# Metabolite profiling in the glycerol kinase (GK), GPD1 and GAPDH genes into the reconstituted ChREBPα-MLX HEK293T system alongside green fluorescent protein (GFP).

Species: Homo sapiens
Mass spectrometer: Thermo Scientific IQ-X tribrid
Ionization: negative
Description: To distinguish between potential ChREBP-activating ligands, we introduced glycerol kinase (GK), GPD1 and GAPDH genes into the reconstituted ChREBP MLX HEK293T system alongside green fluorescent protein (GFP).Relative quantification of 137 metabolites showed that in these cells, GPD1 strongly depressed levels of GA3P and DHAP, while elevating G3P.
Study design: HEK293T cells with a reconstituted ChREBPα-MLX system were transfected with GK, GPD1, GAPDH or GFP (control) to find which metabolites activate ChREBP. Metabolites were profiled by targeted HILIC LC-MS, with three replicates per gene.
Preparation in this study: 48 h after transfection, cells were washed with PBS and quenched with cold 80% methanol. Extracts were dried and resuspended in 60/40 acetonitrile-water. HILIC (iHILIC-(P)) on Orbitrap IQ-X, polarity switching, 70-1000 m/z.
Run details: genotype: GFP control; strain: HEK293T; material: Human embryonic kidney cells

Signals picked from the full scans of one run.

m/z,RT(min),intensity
194.046,6.81,2.3e4
170.997,6.81,1.7e4
318.042,6.81,1.5e4
327.086,6.81,1.5e4
243.098,6.81,1.4e4
275.088,6.84,7.6e4
399.095,6.84,5.4e4
281.081,6.84,5.0e4
265.148,6.84,4.9e4
206.049,6.84,4.8e4
264.054,6.84,3.6e4
229.083,6.84,2.9e4
443.121,6.84,2.7e4
486.109,6.84,2.6e4
214.072,6.84,1.7e4
187.072,6.84,1.5e4
275.944,6.84,1.5e4
377.002,6.84,1.5e4
369.121,6.86,3.7e4
319.934,6.86,2.2e4
470.114,6.86,2.0e4
269.088,6.86,1.9e4
278.981,6.86,1.7e4
498.223,6.86,1.6e4
407.080,6.89,8.3e4
572.080,6.89,2.9e4
245.078,6.89,2.8e4
258.062,6.89,2.3e4
335.095,6.89,1.4e4
787.035,6.91,1.3e4
271.004,6.94,2.1e5
125.007,6.94,1.9e5
286.978,6.94,1.2e5
106.981,6.94,5.5e4
521.033,6.94,5.3e4
999.109,6.94,4.6e4
537.007,6.94,4.0e4
81.953,6.94,3.8e4
503.112,6.94,3.2e4
196.028,6.94,3.0e4
